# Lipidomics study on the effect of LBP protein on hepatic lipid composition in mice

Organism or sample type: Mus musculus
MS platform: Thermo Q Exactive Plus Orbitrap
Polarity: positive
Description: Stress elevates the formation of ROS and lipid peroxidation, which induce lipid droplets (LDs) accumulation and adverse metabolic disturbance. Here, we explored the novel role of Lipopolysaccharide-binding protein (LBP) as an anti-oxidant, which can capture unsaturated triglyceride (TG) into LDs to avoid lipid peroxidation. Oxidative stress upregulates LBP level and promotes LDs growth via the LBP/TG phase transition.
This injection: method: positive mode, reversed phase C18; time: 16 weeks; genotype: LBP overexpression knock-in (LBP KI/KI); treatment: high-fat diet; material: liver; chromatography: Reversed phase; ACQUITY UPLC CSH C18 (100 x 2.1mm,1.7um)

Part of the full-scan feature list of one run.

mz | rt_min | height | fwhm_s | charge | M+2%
528.0785 | 0.94 | 1.5e6 | 8 | - | -
227.0439 | 0.94 | 1.4e6 | 4 | - | -
306.1562 | 0.94 | 1.3e6 | 6 | - | -
277.0907 | 0.94 | 1.3e6 | 7 | - | -
242.1009 | 0.94 | 1.2e6 | 4 | - | -
501.1461 | 0.94 | 1.2e6 | 4 | - | -
512.1045 | 0.94 | 1.1e6 | 8 | - | -
690.1322 | 0.94 | 1.1e6 | 7 | - | -
332.1715 | 0.94 | 9.5e5 | 12 | - | -
235.0798 | 0.94 | 8.8e5 | 8 | - | -
310.1771 | 0.94 | 8.7e5 | 7 | - | -
233.0641 | 0.94 | 8.5e5 | 6 | - | -
285.0841 | 0.94 | 7.9e5 | 8 | - | -
301.5472 | 0.94 | 7.8e5 | 7 | - | -
229.1557 | 0.94 | 6.5e5 | 8 | - | -
422.1077 | 0.94 | 6.4e5 | 7 | - | -
408.1507 | 0.94 | 6.2e5 | 4 | - | -
531.3121 | 0.94 | 5.9e5 | 10 | - | -
384.1526 | 0.94 | 5.8e5 | 4 | - | -
282.1205 | 0.94 | 5.3e5 | 6 | - | -
351.0702 | 0.94 | 5.1e5 | 8 | - | -
262.1296 | 0.94 | 4.3e5 | 10 | - | -
723.1985 | 0.94 | 3.9e5 | 4 | - | -
289.0344 | 0.96 | 1.6e6 | 5 | - | -
288.1453 | 0.96 | 1.6e6 | 8 | - | -
304.1765 | 0.96 | 1.2e6 | 10 | - | -
262.1659 | 0.96 | 1.1e6 | 7 | - | -
439.0398 | 0.96 | 1.1e6 | 7 | - | -
322.0560 | 0.96 | 9.2e5 | 6 | - | -
276.1453 | 0.96 | 9.0e5 | 7 | - | -
203.1512 | 0.96 | 8.6e5 | 19 | - | -
204.1239 | 0.96 | 7.6e5 | 11 | - | -
601.0935 | 0.96 | 6.6e5 | 8 | - | -
210.1345 | 0.96 | 6.5e5 | 7 | - | -
544.0523 | 0.96 | 6.4e5 | 7 | - | -
274.0908 | 0.96 | 6.4e5 | 7 | - | -
220.1190 | 0.96 | 6.2e5 | 7 | - | -
641.3169 | 0.96 | 6.1e5 | 7 | - | -
262.0922 | 0.96 | 6.0e5 | 6 | - | -
273.0604 | 0.96 | 5.9e5 | 4 | - | -
279.0489 | 0.96 | 5.0e5 | 8 | - | -
302.1608 | 0.96 | 5.0e5 | 7 | - | -
314.1607 | 0.96 | 4.6e5 | 12 | - | -
320.0753 | 0.96 | 4.4e5 | 9 | - | -
259.1075 | 0.96 | 4.2e5 | 10 | - | -
284.1009 | 0.96 | 3.9e5 | 10 | - | -
316.1765 | 0.96 | 3.3e5 | 10 | - | -
261.0499 | 0.96 | 3.2e5 | 9 | - | -
407.2311 | 0.96 | 3.2e5 | 8 | - | -
617.0686 | 0.96 | 3.1e5 | 7 | - | -
306.0819 | 0.96 | 3.1e5 | 4 | - | -
441.0367 | 0.96 | 2.5e5 | 8 | - | -
282.0497 | 0.98 | 1.5e6 | 9 | - | -
205.0692 | 0.98 | 1.2e6 | 7 | - | -
248.1503 | 0.98 | 1.1e6 | 8 | - | -
266.0760 | 0.98 | 9.4e5 | 8 | - | -
218.1396 | 0.98 | 9.3e5 | 10 | - | -
278.0660 | 0.98 | 9.1e5 | 7 | - | -
287.0400 | 0.98 | 8.0e5 | 5 | - | -
266.0435 | 0.98 | 6.3e5 | 9 | - | -
552.3436 | 0.98 | 6.3e5 | 9 | - | -
397.2115 | 0.98 | 6.1e5 | 9 | - | -
288.1067 | 0.98 | 5.3e5 | 6 | - | -
347.0864 | 0.98 | 5.1e5 | 7 | - | -
423.0657 | 0.98 | 5.1e5 | 10 | - | -
350.0863 | 0.98 | 5.0e5 | 8 | - | -
515.3174 | 0.98 | 4.9e5 | 11 | - | -
325.2499 | 0.98 | 4.9e5 | 11 | - | -
536.3699 | 0.98 | 4.5e5 | 6 | - | -
340.2605 | 0.98 | 4.2e5 | 5 | - | -
239.1499 | 0.98 | 3.9e5 | 14 | - | -
232.1172 | 0.98 | 3.4e5 | 11 | - | -
385.2115 | 0.98 | 3.0e5 | 8 | - | -
361.1023 | 0.98 | 3.0e5 | 9 | - | -
257.1482 | 1.00 | 1.4e6 | 6 | - | -
459.0384 | 1.00 | 1.4e6 | 5 | - | -
538.2832 | 1.00 | 1.4e6 | 10 | 1 | -
464.2851 | 1.00 | 1.4e6 | 12 | 1 | -
201.9345 | 1.00 | 1.0e6 | 8 | - | -
267.1813 | 1.00 | 9.6e5 | 7 | - | -
219.0275 | 1.00 | 6.8e5 | 9 | - | -
291.1216 | 1.00 | 6.0e5 | 8 | - | -
537.1970 | 1.00 | 5.8e5 | 4 | - | -
576.2393 | 1.00 | 5.8e5 | 10 | - | -
482.2962 | 1.00 | 5.8e5 | 10 | - | -
245.1376 | 1.00 | 5.7e5 | 7 | - | -
253.1658 | 1.00 | 5.0e5 | 7 | - | -
204.0876 | 1.00 | 4.5e5 | 8 | - | -
231.1217 | 1.00 | 4.4e5 | 4 | - | -
290.0647 | 1.00 | 4.4e5 | 10 | - | -
298.2231 | 1.00 | 4.3e5 | 5 | - | -
223.1549 | 1.00 | 4.3e5 | 6 | - | -
453.2378 | 1.00 | 3.7e5 | 8 | - | -
364.9057 | 1.00 | 3.6e5 | 5 | - | -
317.0948 | 1.00 | 3.1e5 | 6 | - | -
213.1606 | 1.00 | 2.5e5 | 9 | - | -
230.1761 | 1.00 | 2.5e5 | 13 | - | -
312.1695 | 1.02 | 1.4e6 | 7 | - | -
281.1970 | 1.02 | 1.4e6 | 6 | - | -
295.2130 | 1.02 | 1.4e6 | 8 | - | -
236.9934 | 1.02 | 1.3e6 | 9 | - | -
321.0594 | 1.02 | 1.3e6 | 6 | - | -
381.2165 | 1.02 | 1.1e6 | 8 | - | -
319.1530 | 1.02 | 1.1e6 | 9 | - | -
200.0692 | 1.02 | 1.1e6 | 8 | - | -
303.1790 | 1.02 | 9.2e5 | 6 | - | -
305.1372 | 1.02 | 8.7e5 | 6 | - | -
517.3325 | 1.02 | 8.1e5 | 11 | 1 | -
449.0685 | 1.02 | 8.0e5 | 9 | - | -
363.2057 | 1.02 | 7.8e5 | 6 | - | -
361.2211 | 1.02 | 6.0e5 | 4 | - | -
237.1707 | 1.02 | 5.8e5 | 8 | - | -
261.1110 | 1.02 | 5.6e5 | 5 | - | -
592.2129 | 1.02 | 5.5e5 | 6 | - | -
356.2656 | 1.02 | 5.4e5 | 8 | - | -
259.1529 | 1.02 | 4.9e5 | 5 | - | -
348.0808 | 1.02 | 4.7e5 | 5 | - | -
441.2745 | 1.02 | 4.5e5 | 8 | - | -
345.0013 | 1.02 | 4.3e5 | 8 | - | -
608.4068 | 1.02 | 4.2e5 | 8 | - | -
538.2620 | 1.02 | 4.0e5 | 8 | - | -
325.2234 | 1.02 | 3.6e5 | 5 | - | -
347.2053 | 1.02 | 3.5e5 | 5 | - | -
270.1225 | 1.02 | 3.4e5 | 6 | - | -
262.2389 | 1.02 | 3.3e5 | 5 | - | -
247.0953 | 1.02 | 3.1e5 | 5 | - | -
207.0152 | 1.02 | 2.9e5 | 26 | - | -
227.1764 | 1.02 | 2.7e5 | 6 | - | -
323.0899 | 1.02 | 2.5e5 | 6 | - | -
270.1476 | 1.05 | 1.3e6 | 9 | - | -
333.1682 | 1.05 | 1.2e6 | 8 | - | -
364.0546 | 1.05 | 1.2e6 | 8 | - | -
377.1950 | 1.05 | 8.7e5 | 6 | - | -
317.1945 | 1.05 | 8.6e5 | 5 | - | -
370.2815 | 1.05 | 6.7e5 | 8 | - | -
500.3065 | 1.05 | 6.7e5 | 6 | - | -
312.2389 | 1.05 | 5.7e5 | 6 | - | -
331.2105 | 1.05 | 5.6e5 | 7 | - | -
275.1266 | 1.05 | 5.2e5 | 6 | - | -
212.9585 | 1.05 | 4.7e5 | 8 | - | -
241.9990 | 1.05 | 3.5e5 | 10 | - | -
349.1638 | 1.05 | 3.4e5 | 8 | - | -
284.2080 | 1.05 | 2.2e5 | 5 | - | -
347.1845 | 1.07 | 7.4e5 | 11 | - | -
309.2280 | 1.07 | 6.4e5 | 9 | - | -
437.2795 | 1.07 | 6.3e5 | 9 | - | -
226.1812 | 1.07 | 6.1e5 | 9 | - | -
391.2107 | 1.07 | 6.1e5 | 10 | - | -
326.2545 | 1.07 | 5.5e5 | 10 | - | -
368.2325 | 1.07 | 5.1e5 | 7 | - | -
251.1866 | 1.07 | 4.5e5 | 7 | - | -
289.1420 | 1.07 | 3.7e5 | 8 | - | -
244.1918 | 1.07 | 3.2e5 | 9 | - | -
381.3134 | 1.07 | 3.2e5 | 12 | - | -
228.9533 | 1.07 | 1.9e5 | 8 | - | -
409.1638 | 1.09 | 7.3e5 | 8 | 1 | -
282.1477 | 1.09 | 5.4e5 | 8 | - | -
380.0289 | 1.09 | 5.3e5 | 11 | - | -
384.2972 | 1.09 | 4.3e5 | 11 | - | -
250.1788 | 1.09 | 4.1e5 | 8 | - | -
431.2195 | 1.09 | 2.9e5 | 10 | - | -
419.2680 | 1.09 | 2.4e5 | 8 | - | -
241.1072 | 1.09 | 2.2e5 | 11 | - | -
226.0249 | 1.09 | 1.8e5 | 8 | - | -
428.3231 | 1.09 | 1.4e5 | 6 | - | -
426.8238 | 1.09 | 1.4e5 | 13 | - | -
446.2558 | 1.09 | 1.3e5 | 9 | - | -
223.1337 | 1.09 | 8.4e4 | 5 | - | -
266.1528 | 1.11 | 1.6e6 | 10 | 1 | -
246.2438 | 1.11 | 6.1e5 | 12 | 1 | -
405.2266 | 1.11 | 3.6e5 | 12 | - | -
267.1238 | 1.11 | 3.3e5 | 10 | - | -
538.8385 | 1.11 | 1.6e5 | 10 | - | -
255.1967 | 1.11 | 1.2e5 | 14 | - | -
664.4686 | 1.11 | 1.2e5 | 8 | - | -
212.1655 | 1.11 | 8.9e4 | 8 | - | -
227.2128 | 1.11 | 7.5e4 | 8 | - | -
326.2103 | 1.13 | 1.0e6 | 10 | 1 | -
350.2104 | 1.13 | 8.4e5 | 11 | 1 | -
340.2706 | 1.13 | 4.8e5 | 9 | 1 | -
265.2019 | 1.13 | 2.1e5 | 9 | - | -
258.9004 | 1.13 | 2.1e5 | 12 | - | -
345.2264 | 1.13 | 1.8e5 | 10 | - | -
301.5484 | 1.13 | 1.7e5 | 7 | - | -
208.1340 | 1.13 | 1.5e5 | 8 | - | -
329.2337 | 1.13 | 1.3e5 | 457 | - | -
396.2970 | 1.13 | 1.3e5 | 13 | - | -
211.1699 | 1.13 | 1.2e5 | 10 | - | -
486.8247 | 1.13 | 1.1e5 | 12 | - | -
228.1969 | 1.15 | 1.2e6 | 10 | 1 | -
474.2872 | 1.15 | 4.3e5 | 9 | - | -
479.3613 | 1.15 | 3.9e5 | 8 | 1 | -
398.3130 | 1.15 | 3.1e5 | 9 | - | -
302.9267 | 1.15 | 2.8e5 | 14 | - | -
436.3188 | 1.15 | 2.8e5 | 9 | - | -
419.2421 | 1.15 | 2.2e5 | 7 | - | -
310.2378 | 1.15 | 1.6e5 | 11 | - | -
373.2001 | 1.15 | 1.4e5 | 7 | - | -
279.2178 | 1.15 | 1.4e5 | 8 | - | -
281.2123 | 1.15 | 1.4e5 | 21 | - | -
390.3233 | 1.15 | 1.3e5 | 457 | - | -
510.7859 | 1.15 | 1.2e5 | 8 | - | -
263.1653 | 1.15 | 6.7e4 | 52 | - | -
414.2169 | 1.17 | 5.9e5 | 9 | - | -
361.2000 | 1.17 | 4.7e5 | 10 | - | -
488.3032 | 1.17 | 4.3e5 | 12 | 1 | -
352.2263 | 1.17 | 4.3e5 | 20 | 1 | -
274.8743 | 1.17 | 3.5e5 | 17 | - | -
348.1950 | 1.17 | 2.9e5 | 9 | - | -
354.2861 | 1.17 | 2.9e5 | 11 | - | -
421.3191 | 1.17 | 2.7e5 | 9 | 1 | -
437.1952 | 1.17 | 2.2e5 | 12 | - | -
317.1738 | 1.17 | 2.1e5 | 11 | - | -
449.3506 | 1.17 | 2.0e5 | 9 | - | -
839.3432 | 1.17 | 1.6e5 | 7 | - | -
359.1843 | 1.17 | 1.2e5 | 10 | - | -
554.8119 | 1.17 | 1.2e5 | 12 | - | -
224.9874 | 1.17 | 1.0e5 | 6 | - | -
227.2016 | 1.17 | 1.0e5 | 17 | - | -
383.2213 | 1.17 | 9.0e4 | 20 | - | -
279.1967 | 1.17 | 8.2e4 | 54 | - | -
356.2898 | 1.17 | 7.4e4 | 32 | - | -
583.2577 | 1.17 | 7.0e4 | 15 | - | -
358.9643 | 1.17 | 6.8e4 | 16 | - | -
502.3188 | 1.20 | 5.9e5 | 9 | 1 | -
516.3345 | 1.20 | 4.3e5 | 11 | - | -
290.8484 | 1.20 | 2.5e5 | 14 | - | -
318.9008 | 1.20 | 1.8e5 | 16 | - | -
518.3138 | 1.20 | 1.8e5 | 9 | - | -
406.3545 | 1.20 | 1.2e5 | 9 | - | -
429.2423 | 1.20 | 1.1e5 | 19 | - | -
260.1504 | 1.20 | 7.6e4 | 51 | - | -
359.2422 | 1.20 | 7.4e4 | 9 | - | -
493.3422 | 1.20 | 7.0e4 | 6 | - | -
362.3279 | 1.22 | 1.3e6 | 11 | 1 | -
281.1395 | 1.22 | 2.7e5 | 12 | - | -
400.2840 | 1.22 | 2.5e5 | 12 | - | -
375.2159 | 1.22 | 2.2e5 | 9 | - | -
459.2509 | 1.22 | 2.2e5 | 12 | - | -
373.2754 | 1.22 | 1.7e5 | 8 | - | -
470.8504 | 1.22 | 1.6e5 | 14 | - | -
384.3103 | 1.22 | 1.5e5 | 14 | - | -
355.2646 | 1.22 | 1.4e5 | 9 | - | -
283.2280 | 1.22 | 1.3e5 | 454 | - | -
294.1843 | 1.22 | 1.1e5 | 9 | - | -
266.8431 | 1.22 | 1.0e5 | 5 | - | -
494.8118 | 1.22 | 1.0e5 | 9 | - | -
358.8359 | 1.22 | 1.0e5 | 8 | - | -
435.2163 | 1.22 | 1.0e5 | 6 | - | -
387.2136 | 1.22 | 1.0e5 | 5 | - | -
392.2569 | 1.22 | 9.2e4 | 11 | - | -
366.2867 | 1.22 | 9.0e4 | 7 | - | -
331.1894 | 1.22 | 8.6e4 | 9 | - | -
288.2545 | 1.22 | 7.7e4 | 52 | - | -
356.2572 | 1.24 | 4.4e5 | 12 | 1 | -
426.3230 | 1.24 | 3.4e5 | 9 | 1 | -
412.3288 | 1.24 | 1.1e5 | 11 | - | -
867.3754 | 1.24 | 1.0e5 | 7 | - | -
268.2282 | 1.24 | 1.0e5 | 15 | - | -
212.8433 | 1.24 | 9.2e4 | 19 | - | -
255.1238 | 1.24 | 8.2e4 | 48 | - | -
311.1866 | 1.24 | 7.5e4 | 7 | - | -
679.3187 | 1.24 | 7.1e4 | 9 | - | -
249.2225 | 1.24 | 5.9e4 | 50 | - | -
340.2841 | 1.26 | 1.8e5 | 15 | - | -
320.8711 | 1.26 | 1.2e5 | 22 | - | -
598.2935 | 1.26 | 1.1e5 | 15 | - | -
368.3023 | 1.26 | 1.1e5 | 11 | - | -
374.9384 | 1.26 | 9.7e4 | 11 | - | -
381.2528 | 1.26 | 7.7e4 | 10 | - | -
237.1497 | 1.26 | 7.6e4 | 23 | - | -
256.2284 | 1.26 | 7.4e4 | 16 | - | -
380.8713 | 1.26 | 6.7e4 | 11 | - | -
354.2418 | 1.29 | 2.6e5 | 11 | - | -
316.2861 | 1.29 | 1.3e5 | 15 | - | -
313.2022 | 1.29 | 7.9e4 | 46 | - | -
521.3382 | 1.29 | 7.3e4 | 11 | - | -
290.2703 | 1.31 | 4.6e5 | 11 | 1 | -
873.7357 | 1.31 | 2.1e5 | 23 | - | -
845.7030 | 1.31 | 1.2e5 | 25 | 1 | -
897.7341 | 1.33 | 2.5e5 | 27 | 1 | -
895.7185 | 1.33 | 2.3e5 | 7 | 1 | -
871.7186 | 1.33 | 1.3e5 | 8 | - | -
923.7490 | 1.33 | 6.9e4 | 9 | - | -
388.3075 | 1.33 | 6.8e4 | 20 | - | -
401.2883 | 1.33 | 6.4e4 | 7 | - | -
294.2442 | 1.35 | 2.0e5 | 29 | - | -
244.2648 | 1.35 | 1.9e5 | 16 | - | -
332.1997 | 1.35 | 1.9e5 | 11 | - | -
228.2697 | 1.35 | 1.1e5 | 12 | - | -
286.3116 | 1.35 | 8.9e4 | 8 | - | -
334.2966 | 1.35 | 7.6e4 | 16 | - | -
408.2894 | 1.35 | 6.5e4 | 7 | - | -
304.3014 | 1.35 | 6.4e4 | 8 | - | -
621.3072 | 1.38 | 1.4e6 | 11 | 1 | -
638.3340 | 1.38 | 4.8e5 | 11 | 1 | -
272.2597 | 1.38 | 2.7e5 | 11 | - | -
608.2416 | 1.38 | 6.3e4 | 11 | - | -
361.2753 | 1.40 | 1.4e6 | 11 | 1 | 4
570.2855 | 1.40 | 6.2e5 | 16 | 1 | -
603.2964 | 1.40 | 4.4e5 | 12 | - | -
659.2633 | 1.40 | 3.8e5 | 12 | 1 | 11
580.2829 | 1.40 | 2.3e5 | 11 | 1 | -
681.2453 | 1.40 | 1.6e5 | 12 | 1 | -
604.2829 | 1.40 | 1.6e5 | 8 | - | -
697.2191 | 1.40 | 9.8e4 | 11 | - | -
523.3535 | 1.40 | 7.1e4 | 8 | - | -
643.2894 | 1.42 | 2.8e5 | 14 | 1 | -
254.2491 | 1.42 | 9.5e4 | 32 | - | -
665.2712 | 1.42 | 8.2e4 | 13 | - | -
342.3010 | 1.42 | 6.9e4 | 20 | - | -
304.2860 | 1.44 | 1.1e5 | 11 | - | -
406.2735 | 1.44 | 6.8e4 | 12 | - | -
290.2854 | 1.47 | 2.6e5 | 9 | - | -
337.2751 | 1.47 | 2.3e5 | 18 | - | -
500.2801 | 1.47 | 7.1e4 | 8 | - | -
546.2854 | 1.49 | 9.9e5 | 17 | 1 | 6
336.2314 | 1.49 | 8.5e5 | 15 | - | -
556.2828 | 1.49 | 4.6e5 | 12 | 1 | 9
584.2412 | 1.49 | 8.4e4 | 13 | - | -
346.3330 | 1.51 | 3.9e5 | 11 | 1 | -
531.2710 | 1.51 | 1.0e5 | 12 | - | -
390.3596 | 1.51 | 7.8e4 | 11 | - | -
334.2156 | 1.53 | 1.1e6 | 13 | 1 | -
302.3066 | 1.53 | 9.0e5 | 11 | 1 | -
518.3269 | 1.53 | 8.1e5 | 12 | 1 | 9
363.2912 | 1.53 | 1.8e5 | 17 | - | -
674.2864 | 1.53 | 1.6e5 | 9 | - | -
658.3135 | 1.53 | 1.4e5 | 11 | - | -
540.3088 | 1.53 | 1.4e5 | 13 | - | -
576.4131 | 1.53 | 1.1e5 | 13 | - | -
530.2674 | 1.53 | 9.5e4 | 13 | - | -
296.2596 | 1.56 | 1.1e6 | 15 | 1 | -
279.1603 | 1.56 | 5.1e5 | 15 | 1 | -
318.2416 | 1.56 | 3.7e5 | 15 | 1 | -
488.3606 | 1.56 | 3.4e5 | 11 | 1 | -
509.2898 | 1.56 | 2.9e5 | 11 | 1 | -
341.3179 | 1.56 | 2.5e5 | 13 | - | -
532.3870 | 1.56 | 2.2e5 | 13 | 1 | -
506.2670 | 1.56 | 2.1e5 | 9 | 1 | -
492.3111 | 1.56 | 2.0e5 | 12 | 1 | -
317.1162 | 1.56 | 1.8e5 | 8 | - | -
301.1422 | 1.56 | 1.7e5 | 11 | - | -
623.3207 | 1.56 | 1.6e5 | 15 | - | -
465.2635 | 1.56 | 1.1e5 | 8 | - | -
368.3164 | 1.56 | 8.6e4 | 14 | - | -
351.2546 | 1.56 | 6.5e4 | 22 | - | -
372.3122 | 1.56 | 6.1e4 | 21 | - | -
468.3108 | 1.58 | 5.3e5 | 12 | 1 | -
444.3338 | 1.58 | 3.5e5 | 12 | - | -
516.4284 | 1.58 | 1.1e5 | 54 | - | -
291.6482 | 1.58 | 1.0e5 | 11 | - | -
300.2543 | 1.58 | 6.5e4 | 23 | - | -
233.2275 | 1.58 | 6.2e4 | 27 | - | -
650.2865 | 1.60 | 2.5e5 | 11 | 1 | -
564.2510 | 1.60 | 2.2e5 | 11 | - | -
278.2491 | 1.60 | 2.1e5 | 15 | - | -
652.2959 | 1.60 | 1.4e5 | 16 | 1 | -
516.3925 | 1.60 | 1.4e5 | 27 | - | -
385.2750 | 1.60 | 1.3e5 | 13 | - | -
490.2933 | 1.60 | 1.0e5 | 13 | - | -
544.4208 | 1.60 | 9.7e4 | 20 | - | -
348.9235 | 1.60 | 9.0e4 | 36 | - | -
528.1644 | 1.60 | 8.2e4 | 25 | - | -
264.9620 | 1.60 | 8.0e4 | 33 | - | -
586.2338 | 1.60 | 7.7e4 | 8 | - | -
329.3257 | 1.60 | 7.5e4 | 49 | - | -
315.2544 | 1.60 | 7.0e4 | 37 | - | -
225.1132 | 1.60 | 6.7e4 | 46 | - | -
570.2600 | 1.62 | 1.4e5 | 11 | - | -
421.2369 | 1.62 | 1.4e5 | 9 | - | -
472.3658 | 1.62 | 1.4e5 | 12 | - | -
405.2631 | 1.62 | 1.1e5 | 9 | - | -
408.2892 | 1.62 | 8.4e4 | 11 | - | -
223.1339 | 1.62 | 7.9e4 | 49 | - | -
265.1445 | 1.62 | 7.8e4 | 16 | - | -
397.3117 | 1.62 | 7.3e4 | 44 | - | -
583.3296 | 1.62 | 6.9e4 | 6 | - | -
548.2987 | 1.62 | 6.8e4 | 13 | - | -
269.1392 | 1.62 | 6.3e4 | 46 | - | -
532.2825 | 1.64 | 1.5e6 | 11 | 1 | 9
548.2772 | 1.64 | 4.2e5 | 12 | 1 | -
1101.6353 | 1.64 | 1.2e5 | 7 | - | -
301.5417 | 1.64 | 1.2e5 | 15 | - | -
445.3370 | 1.64 | 1.1e5 | 11 | - | -
383.2807 | 1.64 | 8.7e4 | 27 | - | -
205.0870 | 1.64 | 8.5e4 | 11 | - | -
308.2232 | 1.64 | 8.1e4 | 15 | - | -
656.5854 | 1.64 | 7.7e4 | 49 | - | -
507.3579 | 1.64 | 7.7e4 | 5 | - | -
416.3390 | 1.64 | 7.6e4 | 14 | - | -
285.1708 | 1.64 | 6.5e4 | 43 | - | -
314.2422 | 1.64 | 6.3e4 | 42 | - | -
400.3074 | 1.66 | 2.8e5 | 11 | - | -
634.3137 | 1.66 | 2.5e5 | 12 | 1 | -
628.2953 | 1.66 | 1.8e5 | 13 | 1 | -
1109.6614 | 1.66 | 1.7e5 | 9 | 1 | -
356.2803 | 1.66 | 1.6e5 | 9 | - | -
546.4020 | 1.66 | 1.3e5 | 66 | - | -
554.2907 | 1.66 | 1.2e5 | 9 | - | -
